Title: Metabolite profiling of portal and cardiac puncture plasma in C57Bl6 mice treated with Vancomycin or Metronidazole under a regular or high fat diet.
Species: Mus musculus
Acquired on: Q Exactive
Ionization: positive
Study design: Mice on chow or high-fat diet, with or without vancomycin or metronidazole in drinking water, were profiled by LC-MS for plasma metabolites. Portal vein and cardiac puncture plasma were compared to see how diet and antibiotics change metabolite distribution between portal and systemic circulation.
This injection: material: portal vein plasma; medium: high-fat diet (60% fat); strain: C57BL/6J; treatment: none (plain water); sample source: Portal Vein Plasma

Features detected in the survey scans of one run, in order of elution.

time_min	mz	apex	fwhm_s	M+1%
2.31	190.143	6.8e5	2	8
2.31	278.158	5.2e5	3	-
2.31	167.106	4.7e5	3	-
2.31	163.074	3.9e5	3	-
2.31	135.080	3.8e5	6	-
2.31	119.085	3.5e5	4	-
2.31	438.376	3.4e5	3	-
2.31	344.094	3.4e5	3	-
2.31	105.069	3.2e5	5	-
2.31	386.140	2.6e5	2	-
2.31	459.256	2.6e5	2	-
2.31	258.205	2.5e5	2	-
2.31	283.113	2.2e5	2	-
2.31	331.126	1.9e5	2	-
2.31	141.090	2.4e6	4	8
2.31	559.170	1.8e6	2	26
2.31	211.168	1.1e6	2	21
2.31	105.090	1.0e6	3	-
2.31	193.158	9.5e5	2	11
2.31	95.085	7.1e5	5	-
2.31	209.116	5.6e5	6	15
2.31	205.106	5.4e5	4	-
2.31	256.225	5.4e5	2	-
2.31	175.147	4.6e5	2	-
2.31	179.142	3.9e5	2	-
2.31	360.161	3.7e5	2	-
2.31	303.178	2.8e5	3	-
2.31	164.106	2.5e5	2	-
2.31	416.201	2.3e5	2	-
2.31	79.054	2.3e5	4	-
2.31	109.101	2.3e5	2	-
2.31	185.030	2.1e5	13	-
2.31	342.151	1.9e5	2	-
2.31	218.174	1.9e5	2	-
2.32	153.090	2.2e6	2	12
2.32	285.129	2.1e6	3	13
2.32	273.252	9.4e5	2	21
2.32	87.080	8.6e5	3	-
2.32	358.109	4.2e5	2	-
2.32	197.153	4.1e5	2	-
2.32	217.161	4.0e5	3	-
2.32	166.085	3.4e5	2	-
2.32	645.287	3.1e5	2	38
2.32	331.209	2.2e5	3	-
2.32	300.287	2.2e5	2	-
2.32	466.407	2.0e5	3	-
2.32	386.226	2.0e5	2	-
2.32	161.132	2.0e5	2	-
2.32	328.318	1.9e5	2	-
2.32	382.277	1.8e5	2	-
2.32	207.158	2.8e6	3	12
2.32	226.179	2.4e6	2	14
2.32	346.146	8.7e5	2	20
2.32	246.058	7.6e5	2	13
2.32	224.184	5.2e5	2	-
2.32	149.095	4.0e5	6	-
2.32	452.392	3.4e5	3	32
2.32	131.106	3.0e5	3	-
2.32	279.230	2.8e5	2	-
2.32	604.228	1.9e5	2	-
2.32	73.064	1.8e5	3	-
2.33	177.090	2.4e6	6	13
2.33	200.164	3.6e5	3	-
2.33	253.103	3.2e5	5	-
2.33	191.127	2.4e5	31	-
2.33	159.080	1.9e5	2	-
2.34	156.039	2.7e6	4	7
2.34	308.204	2.0e6	5	17
2.34	230.174	6.5e5	3	19
2.34	212.163	6.5e5	2	-
2.34	159.101	6.1e5	4	-
2.34	370.059	5.8e5	3	12
2.34	279.091	2.3e5	2	-
2.34	276.179	2.5e6	5	15
2.34	214.114	2.0e6	6	-
2.34	210.111	4.3e5	5	-
2.34	232.068	2.6e5	4	-
2.34	186.148	2.2e5	10	-
2.34	152.106	2.1e5	3	-
2.34	249.132	1.9e5	7	-
2.35	249.031	4.8e5	3	-
2.35	253.053	2.4e5	3	-
2.35	274.076	1.8e6	7	-
2.35	424.360	4.1e5	4	33
2.35	203.077	2.5e5	8	-
2.35	139.075	1.5e6	3	9
2.35	342.064	2.7e5	4	-
2.37	191.106	9.5e5	3	14
2.37	102.091	4.8e5	3	-
2.37	242.210	4.5e5	6	17
2.37	198.148	5.5e5	5	13
2.38	216.158	1.2e6	6	-
2.38	252.158	2.2e5	12	-
2.38	361.137	1.0e6	12	18
2.38	302.230	8.8e5	6	17
2.38	217.055	5.3e5	8	-
2.38	149.026	3.9e5	7	-
2.39	212.091	2.1e5	7	-
2.40	394.220	2.5e6	6	22
2.40	174.050	5.5e5	8	-
2.41	172.132	9.5e5	7	13
2.41	305.157	3.1e5	11	-
2.43	202.143	8.1e5	11	-
2.43	223.987	4.0e5	36	-
2.43	288.215	1.3e6	6	17
2.43	184.132	6.2e5	9	15
2.43	286.210	3.1e5	21	-
2.44	270.204	2.0e5	7	-
2.44	269.184	4.1e5	23	-
2.48	288.198	1.4e6	17	12
2.48	391.281	3.2e5	14	29
2.48	275.203	2.1e5	8	-
2.48	426.318	3.0e5	7	-
2.49	373.271	2.1e5	8	-
2.50	132.101	2.8e6	17	-
2.50	274.199	1.4e6	8	-
2.50	156.101	1.3e6	19	-
2.50	372.125	9.9e5	14	-
2.50	216.195	9.8e5	6	13
2.50	170.117	8.9e5	11	10
2.50	332.252	8.2e5	17	18
2.50	272.184	4.3e5	12	-
2.50	256.189	3.5e5	8	-
2.50	128.106	3.0e5	21	-
2.52	146.059	2.3e5	8	-
2.53	287.185	2.3e5	8	-
2.54	188.127	4.6e5	12	11
2.54	363.214	2.8e5	10	19
2.54	373.128	1.9e5	13	-
2.54	258.058	6.7e5	8	13
2.54	390.135	3.8e5	14	-
2.54	235.168	2.8e5	17	19
2.54	251.184	2.6e5	13	-
2.54	133.105	2.0e5	16	-
2.55	171.076	4.0e5	15	-
2.55	182.080	2.0e5	10	-
2.56	177.090	1.2e6	2	-
2.56	463.853	2.0e5	13	-
2.57	141.040	6.9e5	30	6
2.58	461.855	2.0e5	13	-
2.59	242.173	4.3e5	12	-
2.60	260.184	3.1e5	13	-
2.61	177.090	1.7e6	7	-
2.61	86.096	5.6e5	20	-
2.61	223.026	4.9e5	22	-
2.62	151.005	5.3e5	22	-
2.62	349.235	4.7e5	12	26
2.62	247.053	3.6e5	9	-
2.62	295.046	2.1e5	20	-
2.62	178.093	2.0e5	8	-
2.63	369.349	6.4e5	35	28
2.65	193.143	6.9e5	14	-
2.67	184.046	6.2e5	46	-
2.68	294.154	2.1e5	27	-
2.68	195.084	2.8e5	13	-
2.69	135.101	3.6e5	83	7
2.71	228.158	4.0e5	13	-
2.71	200.127	6.0e5	15	12
2.71	784.659	2.5e5	12	56
2.74	194.080	2.6e6	13	-
2.74	273.096	2.2e5	15	-
2.75	174.112	7.7e5	14	-
2.75	250.986	3.1e5	56	-
2.75	234.086	6.4e5	17	-
2.76	259.188	3.2e5	11	15
2.78	144.981	4.3e5	1	-
2.78	186.112	3.3e5	15	12
2.78	146.980	2.6e5	1	-
2.81	237.168	3.9e5	18	-
2.83	74.060	5.1e5	10	-
2.83	76.039	2.0e5	18	-
2.84	243.096	2.9e5	20	-
2.84	201.101	2.0e5	12	-
2.84	233.091	6.1e5	12	-
2.84	161.080	4.7e5	17	10
2.84	189.061	1.8e5	33	-
2.85	247.106	2.6e6	14	14
2.85	181.052	4.4e5	18	-
2.85	217.056	2.8e5	19	-
2.85	174.050	2.4e5	17	-
2.86	292.163	2.3e5	13	-
2.86	700.566	3.2e5	17	-
2.89	172.096	3.3e5	13	13
2.90	267.096	2.1e5	18	-
2.90	165.111	1.8e5	17	-
2.91	158.080	8.1e5	13	-
2.91	83.049	2.2e5	12	-
2.92	137.070	1.9e5	11	-
2.93	160.096	5.7e5	15	10
2.93	76.272	3.1e5	6	-
2.95	446.051	3.4e5	56	-
2.95	210.111	2.5e5	13	-
2.95	717.055	2.5e5	56	-
2.96	221.120	5.7e5	19	-
2.97	144.981	8.8e5	1	-
2.97	146.980	4.5e5	1	-
2.97	340.045	3.9e5	56	-
2.97	76.272	3.8e5	3	-
2.97	156.065	2.5e5	18	-
2.97	709.067	2.4e5	55	-
2.97	448.048	2.1e5	56	-
2.97	713.061	5.4e5	56	8
2.97	338.048	5.0e5	55	-
2.97	711.064	4.3e5	55	9
2.97	117.054	3.5e5	21	-
2.97	285.045	1.8e5	56	-
2.98	179.127	6.1e5	18	-
2.98	444.054	3.1e5	56	-
2.98	337.173	2.8e5	19	22
2.98	154.060	2.7e5	22	-
2.98	336.051	2.6e5	56	-
2.99	113.037	2.2e5	1	-
3.00	81.033	1.8e5	20	-
3.00	114.037	7.5e5	3	-
3.01	99.044	2.3e5	22	-
3.03	91.021	2.0e5	11	-
3.03	160.132	2.1e5	16	-
3.04	146.980	2.3e5	1	-
3.04	133.049	4.8e5	22	-
3.05	347.121	6.0e5	19	-
3.05	115.038	2.3e5	22	-
3.05	499.054	2.2e5	56	-
3.06	76.271	3.0e5	8	-
3.07	144.981	5.3e5	1	-
3.07	146.980	2.9e5	1	-
3.11	114.037	7.4e5	3	-
3.13	208.096	3.5e5	14	-
3.13	426.318	2.4e5	21	37
3.13	715.058	4.2e5	56	-
3.13	497.057	2.0e5	43	-
3.15	131.117	6.3e5	11	-
3.19	269.184	1.3e6	19	-
3.19	79.021	3.9e5	20	-
3.20	144.065	2.6e5	10	-
3.21	286.210	2.5e6	20	15
3.21	251.101	6.1e5	13	-
3.21	86.096	4.4e5	20	-
3.21	270.187	2.4e5	18	11
3.21	131.117	6.4e5	8	9
3.21	212.163	5.6e5	19	-
3.22	194.047	3.2e5	10	-
3.25	146.080	6.1e5	6	9
3.25	291.168	1.9e6	17	16
3.25	331.268	3.7e5	19	20
3.25	224.090	2.1e5	10	14
3.25	223.153	1.2e6	19	-
3.25	668.453	3.7e5	24	42
3.25	708.445	3.4e5	14	40
3.25	76.384	2.1e5	23	-
3.26	731.522	6.5e5	17	41
3.26	76.272	5.9e5	15	-
3.26	76.272	4.2e5	23	-
3.29	86.096	2.6e5	6	-
3.30	144.981	4.8e5	10	-
3.30	146.980	2.6e5	10	-
3.32	74.351	2.9e5	5	-
3.32	74.350	1.8e5	3	-
3.33	685.169	1.0e6	14	-
3.33	687.166	3.9e5	14	-
3.35	654.148	4.2e5	11	-
3.35	634.174	2.8e5	10	-
3.35	668.182	2.2e5	10	-
3.36	74.351	4.1e5	3	-
3.36	135.101	2.3e5	2	-
3.36	632.166	2.5e6	11	42
3.36	614.176	8.5e5	9	36
3.36	667.179	6.5e5	10	-
3.36	653.153	6.4e5	11	-
3.36	684.138	6.2e5	7	34
3.36	657.198	4.5e5	9	-
3.36	665.164	3.7e5	7	32
3.36	651.139	2.7e5	15	-
3.36	678.170	1.8e5	8	-
3.37	611.245	3.4e5	8	-
3.37	649.169	2.2e5	7	-
3.37	648.161	2.1e5	8	-
3.37	618.178	1.0e6	9	13
3.37	700.132	5.2e5	7	47
3.37	654.127	3.3e5	10	45
3.37	619.158	2.6e5	9	-
3.38	74.351	3.8e5	4	-
3.38	658.201	2.0e5	9	-
3.40	682.120	1.8e5	15	-
3.40	668.143	1.9e6	12	30
3.40	652.149	1.7e6	11	-
3.40	114.091	5.4e5	6	-
3.40	199.143	5.1e5	15	10
3.40	125.090	2.4e5	13	-
3.40	182.138	2.2e5	17	-
3.41	674.129	2.2e5	14	44
3.41	74.060	2.2e5	7	-
3.41	673.176	2.6e5	10	19
3.41	74.096	6.7e5	1	-
3.42	667.135	1.9e6	16	-
3.42	114.091	5.9e5	1	-
3.42	774.214	5.7e5	9	47
3.42	686.172	4.4e5	13	-
3.42	631.158	5.3e5	12	-
3.44	114.091	6.0e5	2	-
3.45	697.205	4.8e5	15	43
3.46	165.111	8.3e5	18	-
3.46	669.130	4.2e5	11	-
3.47	114.091	6.3e5	1	8
3.47	666.126	4.4e5	12	-
3.47	74.060	2.2e5	8	-
3.53	208.063	4.6e5	11	10
3.53	114.054	2.2e5	14	-
3.55	211.188	8.9e5	15	-
3.55	132.065	2.0e5	13	-
3.61	160.054	5.1e5	14	-
3.61	188.066	2.6e5	16	-
3.62	131.056	2.9e5	13	-
3.63	100.075	4.9e5	14	-
3.63	157.071	2.3e5	15	-
3.63	181.032	6.1e5	11	5
3.63	231.071	4.3e5	15	-
3.63	281.194	3.6e5	20	-
3.63	121.068	2.5e5	12	-
3.64	116.045	2.7e6	15	-
3.66	123.050	2.5e5	2	-
3.67	74.096	1.0e6	16	-
3.67	176.037	4.1e5	12	-
3.68	251.076	1.1e6	17	-
3.70	216.122	4.9e5	13	-
3.70	123.050	3.4e5	4	-
3.70	309.149	2.5e5	9	-
3.70	226.142	1.9e5	12	-
3.70	338.176	1.8e5	10	-
3.70	247.091	1.0e6	18	-
3.70	240.034	4.4e5	11	-
3.70	275.104	2.4e5	16	-
3.71	180.065	1.8e5	14	-
3.72	74.096	1.1e6	2	-
3.72	308.130	2.9e5	9	-
3.72	135.101	2.7e5	66	-
3.73	210.113	1.1e6	7	-
3.73	137.045	9.2e5	17	5
3.73	115.050	6.3e5	17	-
3.73	147.076	1.6e6	13	-
3.73	129.065	1.5e6	8	-
3.73	193.087	7.6e5	7	-
3.73	310.145	4.4e5	10	-
3.73	414.118	4.4e5	10	16
3.73	413.122	3.3e5	10	-
3.73	209.117	3.1e5	8	-
3.73	218.137	2.9e5	12	-
3.73	192.090	2.5e5	6	-
3.74	124.052	3.7e5	11	-
3.74	342.117	3.4e5	9	-
3.74	341.121	2.0e5	9	-
3.76	313.089	8.2e5	9	-
3.76	129.065	1.5e6	5	6
3.76	130.049	1.3e6	14	7
3.76	123.050	3.2e5	5	-
3.76	208.098	3.1e5	9	-
3.76	158.080	3.0e5	11	-
3.77	314.086	1.6e6	9	-
3.77	123.051	3.5e5	2	-
3.77	199.107	2.3e5	12	-
3.77	263.104	1.9e5	11	-
3.78	250.986	3.4e5	34	-
3.78	123.059	3.8e5	10	-
3.79	185.128	4.8e5	12	-
3.79	162.075	3.0e5	15	-
3.80	90.054	1.9e5	12	-
3.80	209.137	1.5e6	15	10
3.80	144.981	4.9e5	1	-
3.80	146.980	2.7e5	2	-
3.81	123.050	2.4e5	3	-
3.81	132.065	3.2e5	10	-
3.83	302.121	1.1e6	15	-
3.83	154.043	5.1e5	15	-
3.83	184.046	3.8e5	36	7
3.83	248.111	3.2e5	14	13
3.83	194.065	2.3e5	14	-
3.83	152.099	2.1e5	15	-
3.83	168.122	6.0e5	16	-
3.83	141.040	2.0e5	23	-
3.88	230.101	1.1e6	13	13
3.88	241.092	1.8e5	13	-
3.89	89.059	2.3e5	24	-
3.91	212.091	3.9e5	13	-
3.91	162.054	3.0e5	11	-
3.91	146.980	1.8e5	1	-
3.92	133.085	3.1e5	21	-
3.93	86.060	3.4e5	9	-
3.94	250.105	1.8e5	4	-
3.95	252.158	2.4e5	10	-
3.95	448.836	1.8e5	11	-
3.96	369.349	3.2e5	2	30
3.99	250.105	2.0e5	2	-
3.99	419.314	2.0e5	15	-
4.00	139.049	9.6e5	10	8
4.00	498.286	3.6e5	13	-
4.00	448.335	3.4e5	14	-
4.00	480.275	3.5e5	13	31
4.01	284.205	4.3e5	13	18
4.02	146.059	3.5e5	9	-
4.03	267.178	1.1e6	12	-
4.04	477.356	2.6e5	13	-
